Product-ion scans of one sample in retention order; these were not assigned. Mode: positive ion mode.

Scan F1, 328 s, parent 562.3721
strong (>30%): 562.3726 104.0762
medium (5-30%): 132.0753
weak (<5%): 133.0763 251.1167 242.1089 105.0799 86.0637 400.2184 409.2257

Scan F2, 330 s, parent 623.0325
strong (>30%): 623.0333 540.0043
medium (5-30%): 477.9856 558.0156 475.9900 393.9641 455.9836 413.9703 415.9651 541.0047

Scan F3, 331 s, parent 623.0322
strong (>30%): 623.0316 540.0037 477.9855
medium (5-30%): 558.0156 475.9913 393.9637 455.9834 413.9702 415.9650 541.0062

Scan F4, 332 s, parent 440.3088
strong (>30%): 266.2710
medium (5-30%): 374.2936 284.2822 267.2711 438.2966 364.2558 383.2113 233.1021 323.1885 381.1966

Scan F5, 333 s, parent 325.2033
strong (>30%): 325.2044
medium (5-30%): 264.0950 301.1279 159.0926 294.1134 249.0885 185.1079 255.0952 180.0758 227.0874

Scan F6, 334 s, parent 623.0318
strong (>30%): 623.0322 540.0044 325.2038
medium (5-30%): 477.9860 558.0137 475.9889 393.9635 455.9826 413.9710 541.0067

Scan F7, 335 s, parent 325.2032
strong (>30%): 325.2032
medium (5-30%): 294.1161 189.0832 241.0967 180.0781 243.0837
weak (<5%): 249.0866 255.0956 137.0338 248.1093

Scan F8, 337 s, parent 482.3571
strong (>30%): 104.0760 184.0526 482.3572
medium (5-30%): 124.9717 86.0624 105.0799 359.1823 180.0777
weak (<5%): 341.1705 189.0834

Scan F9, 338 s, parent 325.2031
strong (>30%): 325.2034
medium (5-30%): 180.0766 189.0845 121.0715 107.0541 105.0405 133.0746 145.0754 171.0671 119.0563

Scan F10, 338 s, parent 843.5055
strong (>30%): 843.5050 434.2643
medium (5-30%): 527.2959 435.2674
weak (<5%): 841.4874 528.2976 829.4926 370.2635 436.2652 783.4868

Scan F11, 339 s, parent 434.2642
strong (>30%): 434.2644 370.2636
medium (5-30%): 234.1305 166.0612 371.2670 302.1978 152.0436 130.0019
weak (<5%): 144.0548 235.1365

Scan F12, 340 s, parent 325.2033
strong (>30%): 325.2025
medium (5-30%): 133.0745 131.0584 161.1092 105.0390 91.0220 121.0718 117.0399 119.0560 157.0770

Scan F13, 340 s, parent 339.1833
strong (>30%): 339.1830
weak (<5%): 247.0351 152.0374 165.0457 262.2398 109.0718 167.0647 105.0387 119.0570 133.0751

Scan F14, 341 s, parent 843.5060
strong (>30%): 843.5056
medium (5-30%): 527.2955
weak (<5%): 528.2996 841.4881 783.4816 825.4938 529.3018 525.2798 509.2848 826.4984

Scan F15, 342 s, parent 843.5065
strong (>30%): 843.5059
medium (5-30%): 527.2966 528.3005
weak (<5%): 841.4870 467.2737 339.1841 783.4861 529.3035 825.4968 784.4871

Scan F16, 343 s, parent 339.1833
strong (>30%): 339.1836
medium (5-30%): 145.0755 225.1063 157.0780 240.2503 131.0584 109.0705 147.0956 133.0732 105.0425

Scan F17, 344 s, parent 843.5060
strong (>30%): 843.5064
medium (5-30%): 527.2964 528.3004
weak (<5%): 467.2746 339.1838 783.4835 529.3028 784.4888 799.5176 825.4963

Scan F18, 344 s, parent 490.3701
strong (>30%): 490.3705 104.0762
medium (5-30%): 132.0751
weak (<5%): 105.0799 313.2631 133.0787 86.0634

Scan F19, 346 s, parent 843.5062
strong (>30%): 843.5060
medium (5-30%): 527.2959 528.2999
weak (<5%): 841.4876 529.3023 339.1826 467.2722 783.4857 825.4958 509.2850

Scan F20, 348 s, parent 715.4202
strong (>30%): 357.1950 715.4207
medium (5-30%): 358.1996 399.2072 381.1979 655.3991
weak (<5%): 359.2029 339.1838 355.1778 355.2139

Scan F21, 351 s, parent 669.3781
strong (>30%): 669.3765 353.1643
medium (5-30%): 339.1820 354.1672 355.1789 340.1890
weak (<5%): 667.3651 356.1830 357.1928 370.2625

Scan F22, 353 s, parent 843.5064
strong (>30%): 843.5060
medium (5-30%): 527.2962 528.2992
weak (<5%): 339.1837 467.2733 529.3022 783.4828 825.4969 784.4878 841.4907

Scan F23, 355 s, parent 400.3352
strong (>30%): 84.9942 400.3365
medium (5-30%): 341.2569 144.0758 398.2623 175.0524 239.2223 109.0712
weak (<5%): 342.2675 123.0869

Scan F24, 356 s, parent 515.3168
strong (>30%): 515.3163
medium (5-30%): 104.0760 132.0752
weak (<5%): 457.2646 419.1957 473.3533 252.1241 175.1279 513.2926 513.3522

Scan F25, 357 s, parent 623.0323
strong (>30%): 623.0314 540.0040 477.9844
medium (5-30%): 558.0155 475.9904 455.9825 393.9641 331.9434 413.9691 415.9660

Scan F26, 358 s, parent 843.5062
strong (>30%): 843.5066 527.2962
medium (5-30%): 528.2995
weak (<5%): 467.2729 825.4959 529.3023 339.1837 783.4846 510.2916 826.4985

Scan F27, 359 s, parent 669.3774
strong (>30%): 669.3775 353.1635
medium (5-30%): 339.1821 354.1647 653.3827 355.1783 291.1837 550.1797 520.1820
weak (<5%): 340.1862

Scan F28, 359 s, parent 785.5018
strong (>30%): 783.4838 503.2765 175.0536 707.4696 708.4712 785.4962 467.2718 135.0906 259.1544 689.4606

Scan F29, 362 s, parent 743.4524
strong (>30%): 383.2122
medium (5-30%): 323.1873 384.2142 175.0534 385.2269 381.1968 324.1915 347.1843
weak (<5%): 135.0903 147.0929

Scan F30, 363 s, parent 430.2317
strong (>30%): 242.1088 233.1023 347.1799 329.1697 251.1140
medium (5-30%): 135.0881 137.0338 391.2165 391.1737 369.2320

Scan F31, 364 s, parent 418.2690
strong (>30%): 418.2693 354.2681
medium (5-30%): 218.1342 219.1402 355.2721 150.0648
weak (<5%): 403.2452 136.0465 155.9831 171.0110

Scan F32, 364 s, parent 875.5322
strong (>30%): 875.5323
medium (5-30%): 527.2967 528.3027 873.5067
weak (<5%): 371.2121 543.2924 529.3007 467.2738 544.2927 831.4473

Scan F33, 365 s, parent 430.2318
strong (>30%): 242.1075 347.1797 233.1034 329.1696 251.1156
medium (5-30%): 135.0897 175.0528 137.0332 109.0710 253.1190

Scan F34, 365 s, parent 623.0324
strong (>30%): 623.0317 540.0043
medium (5-30%): 477.9864 558.0162 475.9905 393.9644 455.9847 415.9668 541.0053 413.9716

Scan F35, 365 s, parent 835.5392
strong (>30%): 175.0535 259.1544 135.0903 433.2323 465.2585 217.1783
medium (5-30%): 449.3018 707.4711 415.2226 109.0708

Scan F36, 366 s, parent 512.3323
strong (>30%): 98.9527 154.9859 327.3156 172.9988 88.0058 425.2969 106.0191
medium (5-30%): 185.9946 75.0082 85.0669

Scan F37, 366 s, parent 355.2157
strong (>30%): 355.2162
medium (5-30%): 353.2002
weak (<5%): 129.0412 133.0760 201.1067 312.3128 181.0814 93.0382 119.0545 84.9260

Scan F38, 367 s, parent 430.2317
strong (>30%): 242.1087 343.1856 407.2042 389.1921 233.1037 361.1953 347.1782 135.0904 137.0339 324.3159

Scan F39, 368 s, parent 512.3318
strong (>30%): 98.9525 154.9866 88.0057 172.9990 106.0190
medium (5-30%): 327.3162 425.2966 185.9957 75.0082 407.2877

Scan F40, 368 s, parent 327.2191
strong (>30%): 327.2201 271.1924
medium (5-30%): 159.0938 253.1808 197.1132 145.0769 157.0775 131.0588 199.1308 169.0790

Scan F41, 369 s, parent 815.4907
strong (>30%): 485.2845 486.2875
medium (5-30%): 416.2173 353.2000 813.4816 416.7213 487.2893
weak (<5%): 407.2086 407.7145

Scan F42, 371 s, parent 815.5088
strong (>30%): 815.5087
medium (5-30%): 485.2840 486.2877
weak (<5%): 175.0538 353.1990 813.4888 416.2249 487.2926 241.1408 109.0715

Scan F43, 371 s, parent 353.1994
strong (>30%): 353.2000
weak (<5%): 119.0555 121.0726 107.0541 159.0925 133.0729 157.0770 105.0367 142.0503 235.0951

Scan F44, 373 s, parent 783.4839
strong (>30%): 783.4839
medium (5-30%): 467.2727 468.2763
weak (<5%): 339.1842 781.4699 469.2797 465.2592 340.1863 765.4728 319.2142

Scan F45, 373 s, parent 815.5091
strong (>30%): 815.5104 485.2844
medium (5-30%): 486.2876 353.1999
weak (<5%): 813.4912 487.2897 354.2039 416.2314 175.0538 483.2683

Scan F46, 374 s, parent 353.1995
strong (>30%): 353.1993
weak (<5%): 105.0387 194.0759 203.0810 185.0728 95.0537 145.0751 180.1245 133.0745 143.0612

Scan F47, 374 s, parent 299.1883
strong (>30%): 183.0961 145.0758 143.0601 133.0749 169.0783 173.0745 155.0611 157.0771 299.1884 197.1125

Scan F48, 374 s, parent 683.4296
strong (>30%): 353.1995
medium (5-30%): 354.2031 355.2144
weak (<5%): 356.2186

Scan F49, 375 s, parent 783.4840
strong (>30%): 783.4837 467.2729
medium (5-30%): 781.4683 468.2775 465.2577
weak (<5%): 339.1832 434.3332 466.2623 469.2797 765.4698

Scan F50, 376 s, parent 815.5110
strong (>30%): 815.5102 485.2842
medium (5-30%): 486.2876
weak (<5%): 353.2000 467.2721 813.4873 487.2923 468.2794 783.4846 355.2145

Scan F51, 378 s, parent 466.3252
strong (>30%): 294.3034
medium (5-30%): 295.3073 312.3154 466.3249 154.9861 313.3181 392.2852 448.3129
weak (<5%): 464.2319 296.3101

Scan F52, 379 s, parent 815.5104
strong (>30%): 815.5099 485.2842
medium (5-30%): 486.2878 353.1999 813.4932
weak (<5%): 487.2897 483.2691

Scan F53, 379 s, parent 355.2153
strong (>30%): 355.2155 353.1989
weak (<5%): 340.3499 336.3099 147.0910 135.0885 225.0345 185.1141 205.0089 277.0932

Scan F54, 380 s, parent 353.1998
strong (>30%): 353.1991
weak (<5%): 184.0603 133.0742 131.0596 109.0725 157.0774 185.0513 105.0388 135.0523 145.0784

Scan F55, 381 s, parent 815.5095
strong (>30%): 815.5100 485.2833
medium (5-30%): 486.2889 813.4938
weak (<5%): 353.2007 487.2929 483.2668 104.0759 467.2749 473.2980

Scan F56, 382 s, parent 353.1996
strong (>30%): 353.1998
weak (<5%): 315.1515 104.0776 194.0754 203.0802 230.1260 223.0788 184.0566 162.9270 148.0612

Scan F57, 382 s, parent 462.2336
strong (>30%): 462.2329
medium (5-30%): 294.3040 426.2579
weak (<5%): 288.1822 312.3174 427.2582 217.0649 398.2592 434.2400 232.1509

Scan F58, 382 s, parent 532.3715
strong (>30%): 473.2964
medium (5-30%): 474.2990 104.0761 532.3730 146.9566
weak (<5%): 86.0624 475.3020

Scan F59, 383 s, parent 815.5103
strong (>30%): 815.5106
medium (5-30%): 485.2843 486.2883
weak (<5%): 353.2001 813.4938 487.2915 354.2036

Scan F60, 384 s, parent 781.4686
strong (>30%): 781.4684 465.2572
medium (5-30%): 467.2734 466.2614 339.1836 468.2762
weak (<5%): 393.1990 365.1985 709.4087 681.4099

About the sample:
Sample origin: Lobophytum sp.
Acquired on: maXis
This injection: material: soft coral extract
Title: Soft Coral Lobophytum in Sabang Island 2020
Keywords: Soft Coral, Diterpene, Cembranoids
MassIVE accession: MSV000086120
